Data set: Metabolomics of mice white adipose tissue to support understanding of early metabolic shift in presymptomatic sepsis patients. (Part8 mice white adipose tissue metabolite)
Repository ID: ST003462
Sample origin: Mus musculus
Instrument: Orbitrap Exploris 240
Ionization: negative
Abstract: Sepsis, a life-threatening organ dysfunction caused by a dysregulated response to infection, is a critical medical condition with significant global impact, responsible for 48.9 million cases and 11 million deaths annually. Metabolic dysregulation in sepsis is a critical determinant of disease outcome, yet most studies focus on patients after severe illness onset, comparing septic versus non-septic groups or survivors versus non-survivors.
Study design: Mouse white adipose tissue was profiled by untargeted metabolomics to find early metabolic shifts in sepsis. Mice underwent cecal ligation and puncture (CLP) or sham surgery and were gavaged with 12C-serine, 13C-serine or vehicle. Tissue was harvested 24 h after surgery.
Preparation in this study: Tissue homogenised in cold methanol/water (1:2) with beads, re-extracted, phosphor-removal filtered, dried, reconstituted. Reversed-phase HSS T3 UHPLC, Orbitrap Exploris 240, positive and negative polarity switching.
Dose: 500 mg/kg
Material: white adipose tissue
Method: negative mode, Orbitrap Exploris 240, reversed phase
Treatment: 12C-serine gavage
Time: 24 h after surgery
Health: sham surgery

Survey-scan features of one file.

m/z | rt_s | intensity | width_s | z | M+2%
608.735 | 700 | 3.2e4 | 7 | - | -
594.838 | 700 | 3.2e4 | 25 | - | -
178.904 | 700 | 3.8e4 | 9 | - | -
264.889 | 700 | 3.5e4 | 7 | - | -
651.732 | 700 | 3.1e4 | 12 | - | -
147.947 | 701 | 4.8e4 | 18 | - | -
209.919 | 701 | 3.8e4 | 5 | - | -
171.947 | 701 | 3.3e4 | 9 | - | -
344.864 | 701 | 3.0e4 | 9 | - | -
536.211 | 701 | 2.8e4 | 9 | - | -
480.793 | 701 | 2.7e4 | 22 | - | -
204.974 | 702 | 3.8e4 | 13 | - | -
678.796 | 702 | 3.2e4 | 11 | - | -
119.033 | 702 | 3.2e4 | 24 | - | -
276.896 | 702 | 3.1e4 | 6 | - | -
347.841 | 702 | 2.7e4 | 7 | - | -
507.876 | 702 | 3.7e4 | 6 | - | -
173.876 | 702 | 3.4e4 | 7 | - | -
208.977 | 702 | 3.4e4 | 10 | - | -
320.833 | 702 | 3.3e4 | 15 | - | -
617.767 | 702 | 3.0e4 | 13 | - | -
141.868 | 702 | 2.8e4 | 5 | - | -
466.797 | 702 | 2.6e4 | 14 | - | -
288.936 | 703 | 4.6e4 | 137 | - | -
297.925 | 703 | 3.5e4 | 41 | - | -
690.750 | 703 | 3.5e4 | 5 | - | -
176.949 | 703 | 3.2e4 | 23 | - | -
251.915 | 703 | 2.9e4 | 8 | - | -
130.984 | 703 | 2.8e4 | 11 | - | -
89.941 | 704 | 3.4e4 | 31 | - | -
117.000 | 704 | 3.1e4 | 17 | - | -
340.203 | 704 | 2.8e4 | 7 | - | -
305.861 | 704 | 4.8e4 | 303 | - | -
343.893 | 704 | 3.5e4 | 18 | - | -
132.923 | 704 | 3.3e4 | 11 | - | -
186.934 | 704 | 3.1e4 | 3 | - | -
538.801 | 705 | 3.7e4 | 14 | - | -
398.887 | 705 | 2.9e4 | 11 | - | -
417.849 | 705 | 3.3e4 | 3 | - | -
305.871 | 705 | 3.2e4 | 7 | - | -
162.934 | 705 | 3.2e4 | 7 | - | -
680.058 | 706 | 1.3e5 | 5 | 1 | 34
200.859 | 706 | 9.5e4 | 3 | - | -
670.029 | 706 | 9.1e4 | 5 | 1 | 51
241.914 | 706 | 6.9e4 | 5 | - | -
474.192 | 706 | 5.5e4 | 23 | - | -
174.926 | 706 | 4.7e4 | 45 | - | -
174.952 | 706 | 3.9e4 | 24 | - | -
235.827 | 706 | 3.5e4 | 7 | - | -
522.775 | 706 | 3.1e4 | 4 | - | -
227.887 | 706 | 2.8e4 | 13 | - | -
219.951 | 707 | 1.3e5 | 5 | - | -
102.934 | 707 | 7.4e4 | 6 | - | -
611.717 | 707 | 4.3e4 | 22 | - | -
223.951 | 707 | 4.0e4 | 66 | - | -
557.871 | 707 | 3.5e4 | 27 | - | -
260.902 | 707 | 3.4e4 | 13 | - | -
290.890 | 707 | 2.9e4 | 12 | - | -
619.767 | 708 | 5.2e4 | 30 | - | -
390.873 | 708 | 4.9e4 | 116 | - | -
756.741 | 708 | 4.2e4 | 17 | - | -
556.720 | 708 | 3.9e4 | 23 | - | -
246.908 | 708 | 3.3e4 | 6 | - | -
591.762 | 708 | 3.1e4 | 12 | - | -
790.696 | 708 | 3.1e4 | 5 | - | -
146.884 | 708 | 2.9e4 | 12 | - | -
187.098 | 708 | 2.8e4 | 3 | - | -
104.929 | 708 | 4.1e4 | 16 | - | -
365.884 | 708 | 3.6e4 | 29 | - | -
141.936 | 708 | 3.6e4 | 10 | - | -
553.875 | 708 | 2.7e4 | 6 | - | -
489.825 | 709 | 4.7e4 | 96 | - | -
101.981 | 709 | 4.5e4 | 20 | - | -
816.710 | 709 | 4.1e4 | 7 | - | -
262.859 | 709 | 3.8e4 | 32 | - | -
539.826 | 709 | 3.3e4 | 16 | - | -
488.779 | 709 | 3.3e4 | 7 | - | -
455.787 | 709 | 3.0e4 | 8 | - | -
437.814 | 709 | 2.9e4 | 7 | - | -
209.928 | 709 | 2.7e4 | 5 | - | -
223.901 | 709 | 1.2e5 | 35 | - | -
766.695 | 709 | 3.5e4 | 16 | - | -
191.946 | 709 | 3.4e4 | 12 | - | -
256.868 | 709 | 2.8e4 | 16 | - | -
488.808 | 709 | 2.8e4 | 13 | - | -
219.950 | 710 | 1.1e5 | 9 | - | -
348.839 | 710 | 3.7e4 | 8 | - | -
518.831 | 710 | 3.6e4 | 9 | - | -
154.974 | 710 | 3.4e4 | 16 | - | -
138.899 | 710 | 2.7e4 | 6 | - | -
100.905 | 711 | 3.2e4 | 4 | - | -
324.846 | 711 | 2.9e4 | 6 | - | -
238.858 | 711 | 2.7e4 | 5 | - | -
608.736 | 711 | 3.4e4 | 9 | - | -
500.784 | 711 | 2.8e4 | 9 | - | -
603.796 | 711 | 2.8e4 | 5 | - | -
102.933 | 713 | 7.7e4 | 7 | - | -
294.954 | 713 | 5.1e4 | 183 | - | -
598.854 | 713 | 4.1e4 | 78 | - | -
407.879 | 713 | 3.7e4 | 42 | - | -
256.921 | 713 | 3.7e4 | 16 | - | -
319.890 | 713 | 3.7e4 | 25 | - | -
340.203 | 713 | 3.3e4 | 5 | - | -
136.906 | 713 | 3.3e4 | 45 | - | -
544.818 | 713 | 3.1e4 | 7 | - | -
404.954 | 713 | 2.9e4 | 8 | - | -
174.961 | 713 | 2.7e4 | 14 | - | -
748.724 | 713 | 3.9e4 | 27 | - | -
616.768 | 713 | 3.6e4 | 4 | - | -
477.778 | 713 | 3.3e4 | 12 | - | -
324.908 | 713 | 2.7e4 | 19 | - | -
271.874 | 714 | 4.4e4 | 29 | - | -
284.878 | 714 | 3.3e4 | 11 | - | -
203.074 | 714 | 3.3e4 | 12 | - | -
175.962 | 715 | 5.3e4 | 11 | - | -
228.897 | 715 | 3.8e4 | 10 | - | -
579.814 | 715 | 3.5e4 | 12 | - | -
285.853 | 715 | 3.4e4 | 22 | - | -
541.824 | 715 | 3.6e4 | 17 | - | -
482.810 | 715 | 2.7e4 | 9 | - | -
276.896 | 716 | 3.2e4 | 12 | - | -
165.894 | 716 | 3.0e4 | 16 | - | -
532.810 | 716 | 2.9e4 | 7 | - | -
174.926 | 717 | 6.6e4 | 22 | - | -
515.823 | 717 | 5.0e4 | 56 | - | -
171.947 | 717 | 4.1e4 | 18 | - | -
114.949 | 717 | 4.0e4 | 4 | - | -
157.863 | 717 | 3.9e4 | 10 | - | -
182.902 | 717 | 3.9e4 | 59 | - | -
174.951 | 717 | 3.7e4 | 24 | - | -
778.711 | 717 | 3.4e4 | 19 | - | -
464.163 | 717 | 3.3e4 | 5 | - | -
678.796 | 717 | 3.2e4 | 9 | - | -
173.876 | 717 | 2.9e4 | 8 | - | -
214.926 | 717 | 2.8e4 | 18 | - | -
530.792 | 717 | 4.3e4 | 27 | - | -
214.880 | 717 | 3.3e4 | 18 | - | -
147.935 | 717 | 3.2e4 | 32 | - | -
517.780 | 717 | 3.2e4 | 7 | - | -
538.802 | 717 | 3.1e4 | 11 | - | -
451.808 | 717 | 3.0e4 | 18 | - | -
342.825 | 717 | 2.9e4 | 10 | - | -
321.872 | 717 | 2.8e4 | 5 | - | -
102.934 | 718 | 7.2e4 | 5 | - | -
112.988 | 718 | 4.3e4 | 5 | - | -
624.707 | 718 | 3.9e4 | 34 | - | -
189.889 | 718 | 3.2e4 | 4 | - | -
679.705 | 718 | 3.0e4 | 10 | - | -
219.951 | 719 | 1.1e5 | 21 | - | -
347.841 | 719 | 3.1e4 | 5 | - | -
418.846 | 719 | 2.9e4 | 9 | - | -
227.887 | 719 | 2.7e4 | 6 | - | -
673.742 | 719 | 4.2e4 | 50 | - | -
556.720 | 719 | 3.5e4 | 3 | - | -
192.890 | 719 | 3.5e4 | 10 | - | -
690.750 | 719 | 3.2e4 | 14 | - | -
100.953 | 720 | 3.8e4 | 34 | - | -
147.939 | 721 | 3.6e4 | 31 | - | -
244.884 | 721 | 3.3e4 | 11 | - | -
101.981 | 721 | 3.9e4 | 17 | - | -
394.818 | 721 | 3.3e4 | 21 | - | -
344.864 | 721 | 3.1e4 | 5 | - | -
102.933 | 722 | 6.9e4 | 3 | - | -
117.000 | 722 | 3.0e4 | 4 | - | -
193.997 | 722 | 2.9e4 | 7 | - | -
562.777 | 722 | 2.7e4 | 7 | - | -
518.831 | 723 | 4.6e4 | 46 | - | -
464.803 | 723 | 4.3e4 | 81 | - | -
417.849 | 723 | 3.4e4 | 5 | - | -
356.130 | 723 | 4.1e4 | 5 | - | -
538.801 | 723 | 3.4e4 | 6 | - | -
557.814 | 723 | 3.2e4 | 3 | - | -
756.741 | 723 | 3.0e4 | 5 | - | -
262.858 | 723 | 3.0e4 | 10 | - | -
538.826 | 723 | 2.9e4 | 9 | - | -
450.842 | 723 | 2.7e4 | 3 | - | -
343.893 | 724 | 2.8e4 | 7 | - | -
305.870 | 725 | 4.0e4 | 58 | - | -
176.949 | 725 | 3.4e4 | 10 | - | -
398.887 | 725 | 3.2e4 | 12 | - | -
320.834 | 725 | 3.0e4 | 9 | - | -
437.814 | 725 | 3.0e4 | 4 | - | -
606.735 | 725 | 2.9e4 | 6 | - | -
488.779 | 725 | 3.2e4 | 5 | - | -
159.008 | 725 | 3.2e4 | 16 | - | -
367.877 | 725 | 3.1e4 | 17 | - | -
550.800 | 725 | 3.1e4 | 3 | - | -
611.718 | 725 | 3.0e4 | 11 | - | -
209.919 | 726 | 4.4e4 | 10 | - | -
617.768 | 726 | 3.8e4 | 16 | - | -
348.839 | 726 | 3.6e4 | 15 | - | -
276.896 | 726 | 3.2e4 | 6 | - | -
208.977 | 726 | 3.2e4 | 17 | - | -
204.974 | 726 | 2.8e4 | 9 | - | -
128.871 | 726 | 2.7e4 | 9 | - | -
179.903 | 726 | 2.7e4 | 10 | - | -
672.780 | 727 | 4.4e4 | 28 | - | -
202.929 | 727 | 3.8e4 | 7 | - | -
793.691 | 727 | 5.0e4 | 151 | - | -
616.767 | 727 | 3.7e4 | 9 | - | -
290.890 | 727 | 3.4e4 | 7 | - | -
522.776 | 727 | 3.3e4 | 22 | - | -
306.908 | 727 | 3.2e4 | 31 | - | -
678.796 | 727 | 3.1e4 | 9 | - | -
175.961 | 728 | 5.8e4 | 11 | - | -
544.818 | 728 | 4.6e4 | 13 | - | -
231.871 | 728 | 4.3e4 | 74 | - | -
248.922 | 728 | 3.9e4 | 22 | - | -
404.954 | 728 | 2.7e4 | 12 | - | -
274.960 | 728 | 4.8e4 | 146 | - | -
483.792 | 728 | 4.3e4 | 10 | - | -
357.922 | 728 | 4.1e4 | 117 | - | -
330.899 | 728 | 3.1e4 | 11 | - | -
766.695 | 729 | 3.4e4 | 26 | - | -
722.793 | 729 | 3.3e4 | 8 | - | -
147.942 | 729 | 3.3e4 | 8 | - | -
264.889 | 730 | 3.2e4 | 5 | - | -
297.925 | 730 | 3.2e4 | 21 | - | -
744.784 | 730 | 3.2e4 | 4 | - | -
187.873 | 730 | 3.1e4 | 5 | - | -
321.872 | 730 | 2.9e4 | 7 | - | -
312.836 | 730 | 3.7e4 | 5 | - | -
535.807 | 730 | 3.7e4 | 18 | - | -
284.878 | 730 | 3.1e4 | 14 | - | -
292.883 | 730 | 2.7e4 | 5 | - | -
347.841 | 731 | 3.3e4 | 12 | - | -
414.851 | 731 | 3.2e4 | 7 | - | -
158.893 | 732 | 3.2e4 | 7 | - | -
536.211 | 732 | 2.9e4 | 7 | - | -
147.935 | 732 | 2.8e4 | 4 | - | -
538.826 | 732 | 3.4e4 | 7 | - | -
591.762 | 732 | 2.8e4 | 10 | - | -
468.816 | 733 | 3.2e4 | 4 | - | -
452.923 | 733 | 3.1e4 | 22 | - | -
333.864 | 733 | 3.0e4 | 8 | - | -
228.897 | 733 | 3.0e4 | 5 | - | -
166.994 | 734 | 3.9e4 | 65 | - | -
218.952 | 734 | 3.8e4 | 23 | - | -
204.974 | 734 | 3.2e4 | 11 | - | -
527.808 | 734 | 2.7e4 | 8 | - | -
462.878 | 734 | 7.3e4 | 28 | - | -
285.853 | 734 | 3.5e4 | 27 | - | -
189.889 | 734 | 3.2e4 | 28 | - | -
342.854 | 735 | 5.3e4 | 151 | - | -
199.894 | 735 | 2.9e4 | 9 | - | -
573.789 | 736 | 4.7e4 | 167 | - | -
426.104 | 736 | 3.2e4 | 7 | - | -
418.846 | 736 | 2.8e4 | 3 | - | -
241.914 | 736 | 5.9e4 | 30 | - | -
312.836 | 736 | 5.8e4 | 5 | - | -
87.925 | 736 | 4.6e4 | 49 | - | -
690.750 | 736 | 3.6e4 | 7 | - | -
557.814 | 736 | 2.7e4 | 9 | - | -
219.951 | 737 | 1.0e5 | 8 | - | -
186.934 | 737 | 4.0e4 | 36 | - | -
271.874 | 737 | 3.9e4 | 24 | - | -
162.934 | 737 | 3.6e4 | 17 | - | -
617.768 | 737 | 3.4e4 | 12 | - | -
117.000 | 737 | 3.3e4 | 5 | - | -
778.711 | 737 | 3.1e4 | 17 | - | -
138.899 | 737 | 3.1e4 | 9 | - | -
147.939 | 737 | 3.0e4 | 12 | - | -
209.928 | 737 | 2.8e4 | 18 | - | -
290.890 | 737 | 2.7e4 | 6 | - | -
257.920 | 738 | 4.8e4 | 93 | - | -
112.988 | 738 | 4.1e4 | 5 | - | -
302.874 | 738 | 3.9e4 | 53 | - | -
557.871 | 738 | 3.9e4 | 57 | - | -
602.765 | 738 | 3.6e4 | 21 | - | -
535.808 | 738 | 3.4e4 | 9 | - | -
292.883 | 738 | 2.9e4 | 7 | - | -
860.676 | 738 | 2.7e4 | 11 | - | -
212.921 | 738 | 4.9e4 | 5 | - | -
172.894 | 738 | 4.3e4 | 37 | - | -
294.880 | 738 | 3.4e4 | 38 | - | -
482.811 | 738 | 3.0e4 | 4 | - | -
343.893 | 738 | 2.9e4 | 8 | - | -
328.891 | 738 | 2.8e4 | 13 | - | -
136.872 | 738 | 2.7e4 | 10 | - | -
223.901 | 739 | 1.0e5 | 6 | - | -
517.779 | 739 | 3.8e4 | 9 | - | -
553.876 | 739 | 3.7e4 | 9 | - | -
123.911 | 739 | 3.7e4 | 28 | - | -
598.855 | 739 | 3.5e4 | 6 | - | -
403.849 | 739 | 3.4e4 | 31 | - | -
233.890 | 740 | 4.3e4 | 99 | - | -
178.904 | 740 | 3.8e4 | 46 | - | -
238.858 | 740 | 3.5e4 | 18 | - | -
398.887 | 740 | 3.5e4 | 9 | - | -
192.890 | 740 | 3.4e4 | 11 | - | -
525.772 | 740 | 3.2e4 | 23 | - | -
483.792 | 740 | 3.1e4 | 12 | - | -
582.881 | 740 | 3.0e4 | 9 | - | -
167.923 | 740 | 2.7e4 | 21 | - | -
102.934 | 740 | 8.3e4 | 15 | - | -
348.839 | 740 | 3.7e4 | 12 | - | -
306.924 | 740 | 2.8e4 | 7 | - | -
118.993 | 741 | 4.4e4 | 88 | - | -
337.876 | 741 | 3.4e4 | 5 | - | -
611.718 | 741 | 3.2e4 | 6 | - | -
335.881 | 741 | 3.2e4 | 9 | - | -
324.908 | 741 | 3.2e4 | 14 | - | -
319.890 | 741 | 3.1e4 | 7 | - | -
299.825 | 741 | 2.7e4 | 5 | - | -
496.790 | 742 | 4.6e4 | 87 | - | -
330.899 | 742 | 4.1e4 | 10 | - | -
320.834 | 742 | 3.9e4 | 35 | - | -
228.897 | 742 | 3.7e4 | 13 | - | -
147.942 | 742 | 3.7e4 | 25 | - | -
214.880 | 742 | 3.5e4 | 16 | - | -
262.858 | 742 | 3.3e4 | 8 | - | -
342.825 | 742 | 3.3e4 | 11 | - | -
260.902 | 742 | 3.2e4 | 9 | - | -
209.919 | 742 | 4.2e4 | 8 | - | -
154.974 | 742 | 3.7e4 | 37 | - | -
141.868 | 742 | 3.3e4 | 12 | - | -
261.881 | 742 | 2.8e4 | 7 | - | -
164.895 | 742 | 2.7e4 | 5 | - | -
624.755 | 743 | 4.0e4 | 20 | - | -
384.874 | 743 | 3.9e4 | 58 | - | -
181.977 | 743 | 3.2e4 | 9 | - | -
532.789 | 743 | 2.8e4 | 5 | - | -
174.951 | 743 | 2.7e4 | 7 | - | -
325.907 | 744 | 4.0e4 | 49 | - | -
344.864 | 744 | 3.6e4 | 5 | - | -
189.940 | 744 | 3.6e4 | 5 | - | -
488.808 | 744 | 3.1e4 | 3 | - | -
594.838 | 744 | 3.1e4 | 13 | - | -
417.849 | 744 | 3.0e4 | 6 | - | -
114.949 | 744 | 2.8e4 | 9 | - | -
174.961 | 744 | 2.7e4 | 11 | - | -
288.936 | 744 | 4.4e4 | 42 | - | -
191.946 | 744 | 3.9e4 | 26 | - | -
187.097 | 744 | 2.8e4 | 11 | - | -
748.724 | 745 | 2.9e4 | 3 | - | -
464.164 | 746 | 5.8e4 | 15 | - | -
556.720 | 746 | 4.2e4 | 101 | - | -
454.135 | 746 | 3.7e4 | 9 | - | -
538.826 | 746 | 3.6e4 | 16 | - | -
365.884 | 746 | 3.2e4 | 4 | - | -
756.739 | 746 | 2.7e4 | 10 | - | -
223.901 | 746 | 1.3e5 | 13 | - | -
200.859 | 746 | 7.9e4 | 2 | - | -
175.962 | 746 | 5.2e4 | 14 | - | -
312.836 | 746 | 4.9e4 | 5 | - | -
426.829 | 746 | 4.2e4 | 20 | - | -
83.931 | 746 | 4.0e4 | 22 | - | -
260.902 | 746 | 3.3e4 | 3 | - | -
102.934 | 747 | 6.2e4 | 3 | - | -
146.884 | 747 | 3.8e4 | 28 | - | -
131.944 | 747 | 3.8e4 | 18 | - | -
182.902 | 747 | 3.5e4 | 12 | - | -
657.717 | 747 | 3.3e4 | 14 | - | -
248.922 | 747 | 3.1e4 | 22 | - | -
306.860 | 747 | 2.7e4 | 6 | - | -
219.951 | 748 | 1.1e5 | 12 | - | -
349.867 | 748 | 5.2e4 | 15 | - | -
654.806 | 748 | 5.1e4 | 174 | - | -
132.923 | 748 | 4.6e4 | 48 | - | -
539.826 | 748 | 3.4e4 | 6 | - | -
324.846 | 748 | 2.8e4 | 4 | - | -
180.919 | 748 | 3.1e4 | 8 | - | -
176.949 | 749 | 4.8e4 | 56 | - | -
294.880 | 749 | 4.0e4 | 9 | - | -
101.981 | 749 | 3.8e4 | 36 | - | -
127.942 | 749 | 3.7e4 | 17 | - | -
367.877 | 749 | 3.7e4 | 18 | - | -
146.942 | 749 | 2.8e4 | 14 | - | -
136.906 | 749 | 2.7e4 | 28 | - | -
251.915 | 750 | 3.7e4 | 8 | - | -
141.936 | 750 | 3.4e4 | 53 | - | -
172.894 | 750 | 5.1e4 | 118 | - | -
538.801 | 750 | 4.5e4 | 28 | - | -
394.818 | 750 | 3.7e4 | 12 | - | -
477.778 | 750 | 3.3e4 | 6 | - | -
519.778 | 751 | 4.5e4 | 100 | - | -
417.850 | 751 | 4.0e4 | 12 | - | -
617.768 | 751 | 3.6e4 | 31 | - | -
124.891 | 751 | 3.2e4 | 9 | - | -
208.977 | 751 | 3.1e4 | 6 | - | -
285.908 | 751 | 2.8e4 | 5 | - | -
550.800 | 752 | 3.5e4 | 33 | - | -
365.884 | 752 | 3.3e4 | 5 | - | -
236.920 | 752 | 2.9e4 | 8 | - | -
306.924 | 752 | 3.2e4 | 4 | - | -
216.870 | 752 | 2.9e4 | 21 | - | -
191.946 | 752 | 2.7e4 | 8 | - | -
102.934 | 753 | 8.7e4 | 8 | - | -
147.939 | 753 | 3.9e4 | 20 | - | -
256.921 | 753 | 3.2e4 | 6 | - | -
673.742 | 753 | 4.7e4 | 118 | - | -
155.897 | 753 | 4.3e4 | 63 | - | -
535.807 | 753 | 3.9e4 | 12 | - | -
214.926 | 753 | 3.2e4 | 7 | - | -
290.890 | 753 | 3.1e4 | 19 | - | -
463.890 | 754 | 4.6e4 | 16 | - | -
624.708 | 754 | 4.6e4 | 8 | - | -
343.893 | 754 | 3.2e4 | 28 | - | -
507.876 | 754 | 3.1e4 | 11 | - | -
404.954 | 754 | 3.0e4 | 16 | - | -
